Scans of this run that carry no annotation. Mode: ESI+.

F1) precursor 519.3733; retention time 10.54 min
strong (>30%): 409.334 519.373
medium (5-30%): 215.131 237.114 265.258 410.341 431.322 517.368

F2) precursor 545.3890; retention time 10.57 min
strong (>30%): 545.390
medium (5-30%): 95.087 243.165 407.317 435.360 436.358 457.341 458.336 494.004

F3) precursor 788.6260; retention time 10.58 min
strong (>30%): 184.077
medium (5-30%): 164.012 185.079 649.525 747.506 788.624
weak (<5%): 120.968 186.081 341.310 627.543 628.552 650.529 651.536 748.508 785.525 786.029 786.533 787.040

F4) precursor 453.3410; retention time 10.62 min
strong (>30%): 187.039
medium (5-30%): 188.042 205.051 453.341
weak (<5%): 228.272 450.494

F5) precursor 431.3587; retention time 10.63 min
strong (>30%): 151.077 165.094 167.073
medium (5-30%): 137.064 165.057 168.076 175.078 177.093 179.071 179.111 191.109 193.088 203.110 205.130 207.105 429.331 429.376 431.356

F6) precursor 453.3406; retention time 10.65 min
strong (>30%): 187.039
medium (5-30%): 188.041 205.051 453.339
weak (<5%): 187.001 242.289

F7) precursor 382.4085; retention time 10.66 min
strong (>30%): 382.410
medium (5-30%): 130.124 312.329
weak (<5%): 124.089 313.339

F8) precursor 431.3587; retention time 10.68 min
strong (>30%): 165.093 167.073
medium (5-30%): 137.062 137.099 149.098 151.076 163.113 165.061 166.098 175.115 177.094 191.110 201.132 205.125 207.105 219.139 429.376 431.360

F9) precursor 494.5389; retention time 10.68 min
strong (>30%): 494.538
medium (5-30%): 187.040
weak (<5%): 88.077 188.044 205.054 242.252 242.291 243.255 256.268 270.287 271.289 284.296 426.802 453.345 454.348 491.549 492.552

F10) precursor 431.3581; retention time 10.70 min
strong (>30%): 165.093 167.072
medium (5-30%): 137.062 149.098 151.078 163.115 165.058 166.096 175.114 177.093 189.090 191.108 193.090 205.128 207.105 219.141 429.381 431.360

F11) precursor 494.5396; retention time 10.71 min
strong (>30%): 494.538
medium (5-30%): 187.039 453.341
weak (<5%): 188.042 205.048 206.055 228.065 242.249 242.284 243.255 256.266 270.284 270.327 454.342 478.503 492.518 492.557

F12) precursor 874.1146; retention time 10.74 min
strong (>30%): 874.116
medium (5-30%): 575.512 872.604
weak (<5%): 117.092 157.107 175.134 215.150 331.215 389.249 447.292 505.344 563.385 576.516 621.427 679.458 737.514 795.542 853.590

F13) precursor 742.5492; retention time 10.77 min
strong (>30%): 306.284 308.299
medium (5-30%): 184.077 307.287 309.303 313.278 337.276 433.238 434.243 599.511 600.511
weak (<5%): 123.120 263.242 308.240 314.281 339.293 601.526 739.522

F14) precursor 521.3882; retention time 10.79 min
strong (>30%): 521.388
medium (5-30%): 99.084 127.114 299.226 355.287 383.322 384.323 405.299
weak (<5%): 95.087 155.146 183.177 270.323 271.191 300.231 321.209 327.261 356.294 385.326

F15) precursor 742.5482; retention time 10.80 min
strong (>30%): 306.283 308.299 599.512 600.514
medium (5-30%): 184.076 263.242 307.286 309.302 313.278 337.276 433.238 434.245 601.525
weak (<5%): 123.120 310.306 338.275 339.294 602.526

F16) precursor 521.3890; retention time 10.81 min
strong (>30%): 521.388
medium (5-30%): 271.194 293.177 299.225 327.260 383.322 411.356 433.333
weak (<5%): 95.088 99.083 127.113 211.209 272.198 294.183 321.211 384.322 405.305 519.347

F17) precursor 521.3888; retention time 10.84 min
strong (>30%): 521.388
medium (5-30%): 127.114 271.193 293.177 299.227 327.259 355.289 411.354 412.357 433.335
weak (<5%): 109.103 155.147 211.209 272.196 321.213 349.240 377.276 381.333

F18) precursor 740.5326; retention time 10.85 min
strong (>30%): 308.298 599.512 600.514
medium (5-30%): 263.241 306.284 307.288 309.304 337.278 433.238 601.519
weak (<5%): 95.089 109.101 147.120 175.151 264.243 338.283 737.521 738.511

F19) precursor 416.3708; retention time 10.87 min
strong (>30%): 151.078
medium (5-30%): 150.070 152.083 177.093 191.110 416.371
weak (<5%): 122.075 123.082 135.082 137.062 153.088 163.114 164.084 165.096 192.112 205.125

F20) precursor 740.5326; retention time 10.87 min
strong (>30%): 599.512 600.514
medium (5-30%): 263.242 306.284 307.287 308.299 309.303 337.278 433.238 601.520
weak (<5%): 95.088 109.103 123.119 245.230 319.269 338.281 434.241 738.511

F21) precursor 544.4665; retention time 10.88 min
strong (>30%): 243.164 271.195 299.224 353.274 409.337 437.367
medium (5-30%): 99.083 381.304 438.367 459.353

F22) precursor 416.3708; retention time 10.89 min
strong (>30%): 151.078
medium (5-30%): 150.070 152.083 191.109 416.371
weak (<5%): 95.092 107.051 123.081 135.085 137.065 177.096 192.115 373.317 413.488

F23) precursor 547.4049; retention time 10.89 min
strong (>30%): 547.404
medium (5-30%): 243.163 265.144 409.340 437.367 438.371 459.352
weak (<5%): 99.081 109.105 135.119 244.166 265.253 410.335 431.317 432.325 439.376 460.355 545.406

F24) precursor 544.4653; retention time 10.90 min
strong (>30%): 243.163 409.336 437.369
medium (5-30%): 95.089 99.083 109.103 135.120 244.167 265.147 265.257 266.148 297.215 410.338 431.321 438.368 459.356 542.528
weak (<5%): 247.242

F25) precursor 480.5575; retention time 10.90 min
strong (>30%): 480.557
medium (5-30%): 478.534
weak (<5%): 256.298

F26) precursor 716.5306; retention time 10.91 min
strong (>30%): 306.284 547.404 577.528
medium (5-30%): 195.090 307.289 313.280 548.408 573.497 574.502 575.501 578.531
weak (<5%): 121.103 308.290 437.363 579.519 629.490 713.454 716.527

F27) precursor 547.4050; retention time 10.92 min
strong (>30%): 547.405
medium (5-30%): 243.161 265.145 409.335 431.320 437.370 459.351
weak (<5%): 99.083 109.103 135.119 244.166 265.256 297.208 319.195 355.290 410.340 438.373 460.357

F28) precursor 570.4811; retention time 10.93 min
strong (>30%): 271.195 407.318 463.387
medium (5-30%): 99.080 127.116 263.242 272.200 293.181 408.323 429.306 435.355 464.396 485.363

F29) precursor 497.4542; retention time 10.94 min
strong (>30%): 144.083 494.539
medium (5-30%): 145.086 494.568 495.543
weak (<5%): 143.077 161.109 242.254 256.266 270.281 354.377 480.425 481.429 494.451 497.457

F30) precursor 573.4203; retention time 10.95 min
strong (>30%): 573.420
medium (5-30%): 127.113 271.194 293.177 407.323 463.385 464.389 485.370
weak (<5%): 272.197 294.178 429.306 486.375

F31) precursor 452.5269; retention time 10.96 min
strong (>30%): 452.525
medium (5-30%): 187.039
weak (<5%): 214.256

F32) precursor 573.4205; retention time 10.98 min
strong (>30%): 573.421
medium (5-30%): 271.196 272.201 293.183 407.326 463.383 485.364 486.380

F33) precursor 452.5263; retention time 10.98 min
strong (>30%): 452.526
medium (5-30%): 187.039
weak (<5%): 188.047 228.274

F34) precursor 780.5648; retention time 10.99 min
strong (>30%): 146.984 184.076 575.511 597.493 721.486 780.562
medium (5-30%): 164.996 185.079 576.510 598.498 722.497 722.804 723.493
weak (<5%): 86.099 263.239 599.509 721.382 723.140

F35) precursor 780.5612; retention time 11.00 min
strong (>30%): 146.984 184.077 597.495 721.487 780.562
medium (5-30%): 86.099 164.995 185.079 465.245 575.511 576.526 598.496 599.501 722.490 723.487
weak (<5%): 575.461 577.525 721.312

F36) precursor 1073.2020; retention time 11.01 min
strong (>30%): 309.284 1073.195
medium (5-30%): 133.087 307.266 308.273 310.288 985.147 985.645 986.156 993.645 994.146
weak (<5%): 177.117 525.296 569.329 984.646 1070.208 1070.701 1071.203

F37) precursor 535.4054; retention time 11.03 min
strong (>30%): 535.406
medium (5-30%): 99.080 243.162 262.254 271.194 282.285 283.288 293.178 318.801 336.808 365.117 369.301 397.339 425.366 426.373 532.551 533.554
weak (<5%): 256.266

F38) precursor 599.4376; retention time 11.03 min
strong (>30%): 599.437
medium (5-30%): 299.224 405.306 489.403 511.386
weak (<5%): 83.089 155.146 297.213 300.222 301.215 313.278 314.282 321.206 321.245 427.285 490.399 512.387 596.402

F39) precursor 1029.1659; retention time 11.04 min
strong (>30%): 1029.170
medium (5-30%): 307.267 309.284
weak (<5%): 81.072 133.087 175.101 308.270 310.287 525.293 569.315 941.109 941.613 942.614 949.602 950.119 1026.204 1026.688 1027.190

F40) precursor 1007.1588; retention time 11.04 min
strong (>30%): 1007.157
medium (5-30%): 307.268 309.283 310.288
weak (<5%): 121.105 133.089 177.116 308.266 309.236 375.202 481.272 525.295 567.393 657.377 919.603 1004.164 1004.686 1005.167

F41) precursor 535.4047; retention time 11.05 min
strong (>30%): 535.405
medium (5-30%): 271.193 282.284 285.212 365.113 369.310 425.370 447.356
weak (<5%): 109.103 239.246 262.260 264.270 293.171 363.178 381.804 397.336 426.369 532.552

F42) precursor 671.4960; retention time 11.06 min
strong (>30%): 671.497
medium (5-30%): 317.213 318.220 319.232 355.289 443.281 575.511 583.440
weak (<5%): 99.084 289.181 356.294 377.267 444.285 584.442 585.455 586.471 668.428 669.436

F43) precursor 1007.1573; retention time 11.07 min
strong (>30%): 1007.156
medium (5-30%): 307.267 309.285
weak (<5%): 89.061 133.090 305.160 308.269 310.288 481.265 525.298 569.328 657.460 919.103 919.600 920.100 927.608 1004.169 1004.682

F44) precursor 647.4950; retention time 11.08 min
strong (>30%): 647.495
medium (5-30%): 321.244 327.257 475.348 531.411 645.482
weak (<5%): 183.180 257.214 263.162 293.207 322.246 323.262 328.261 355.292 409.338 503.377 532.407 645.384

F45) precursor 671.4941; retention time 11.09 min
strong (>30%): 671.493
medium (5-30%): 289.180 317.214 319.228 355.288 443.282 513.262 569.333 575.507 583.439 629.380 669.432
weak (<5%): 291.195 356.296 417.273 561.456 576.500 669.939

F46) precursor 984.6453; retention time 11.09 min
strong (>30%): 984.641
medium (5-30%): 307.269 309.283
weak (<5%): 89.063 133.088 263.239 308.269 310.283 569.323 896.583 897.600 898.068 901.611 902.115 902.615 974.145 982.169 982.677

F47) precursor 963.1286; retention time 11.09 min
strong (>30%): 963.132
medium (5-30%): 307.266 309.281
weak (<5%): 89.064 133.088 308.273 310.288 481.274 525.303 613.434 875.584 918.600 952.129 960.150 960.654 961.617

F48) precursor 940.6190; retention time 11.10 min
strong (>30%): 940.613
medium (5-30%): 307.268 309.285
weak (<5%): 133.088 177.116 263.237 308.270 310.283 479.347 613.429 938.641

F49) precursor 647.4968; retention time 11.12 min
strong (>30%): 647.494
medium (5-30%): 293.215 321.246 327.260 447.316 559.443 645.478
weak (<5%): 95.089 263.165 322.249 323.260 355.291 383.323 448.318 531.411 560.445 561.456 645.541

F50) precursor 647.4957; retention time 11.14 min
strong (>30%): 647.496
medium (5-30%): 293.212 321.246 327.258 355.290 559.441 645.482
weak (<5%): 322.251 328.264 419.283 421.299 447.318 521.469 531.410 537.464 539.470 560.445 561.456

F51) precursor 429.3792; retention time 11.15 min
strong (>30%): 165.094
medium (5-30%): 95.090 135.084 136.088 149.099 163.116 164.085 166.097 175.117 177.094 191.111 201.127 205.123 219.142

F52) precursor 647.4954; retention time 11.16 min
strong (>30%): 647.496
medium (5-30%): 293.214 355.290 419.283 559.441
weak (<5%): 211.209 294.218 295.227 321.245 327.259 356.292 381.306 420.288 421.298 537.462 560.443 561.453 645.478

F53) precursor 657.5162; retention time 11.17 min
strong (>30%): 657.516
weak (<5%): 291.197 339.298 369.302 375.261 655.476

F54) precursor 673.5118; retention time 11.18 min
strong (>30%): 673.510
medium (5-30%): 319.227 671.493
weak (<5%): 273.190 289.185 321.244 355.289 381.311 383.319 447.317 473.326 501.363 529.389 575.522 585.460 586.460 670.481 671.427

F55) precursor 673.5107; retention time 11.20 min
strong (>30%): 673.512
medium (5-30%): 293.215 319.227 381.302 419.282 585.458 671.494
weak (<5%): 320.231 321.244 353.272 355.284 356.296 473.331 535.447 557.422 558.429 576.526 586.455

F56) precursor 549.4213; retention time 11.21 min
strong (>30%): 549.421
medium (5-30%): 99.083 155.145 299.226 321.210 327.258 349.244 355.291 356.292 383.322 405.304 411.354 412.353 433.335
weak (<5%): 127.114 183.178 328.262 377.268

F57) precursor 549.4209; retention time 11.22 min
strong (>30%): 549.421
medium (5-30%): 299.225 327.259 355.290 383.322 411.355 433.333
weak (<5%): 99.083 127.115 155.146 300.228 321.209 328.264 349.239 377.274 405.300 412.358 434.338

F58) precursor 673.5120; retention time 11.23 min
strong (>30%): 673.511
medium (5-30%): 293.215 319.227 355.287 419.279 585.449 671.494
weak (<5%): 265.182 321.243 356.295 381.306 382.308 409.334 557.438 575.515 576.515 586.466 587.472

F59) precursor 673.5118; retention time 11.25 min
strong (>30%): 673.512
medium (5-30%): 319.229 445.300 585.457
weak (<5%): 293.215 320.235 321.248 353.274 355.292 356.297 391.254 409.330 419.282 563.483 575.512 586.464 587.470 671.496

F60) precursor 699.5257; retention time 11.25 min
strong (>30%): 699.529
medium (5-30%): 293.215 407.320 420.287 421.303 611.474 697.513
weak (<5%): 294.217 306.284 317.217 381.307 382.299 408.339 419.278 429.293 601.531 612.480 613.487

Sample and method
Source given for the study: food metagenome
Mass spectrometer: maXis
Sample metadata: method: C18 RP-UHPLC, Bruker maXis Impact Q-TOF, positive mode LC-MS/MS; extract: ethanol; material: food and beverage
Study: Global Foodomics dataset 3500
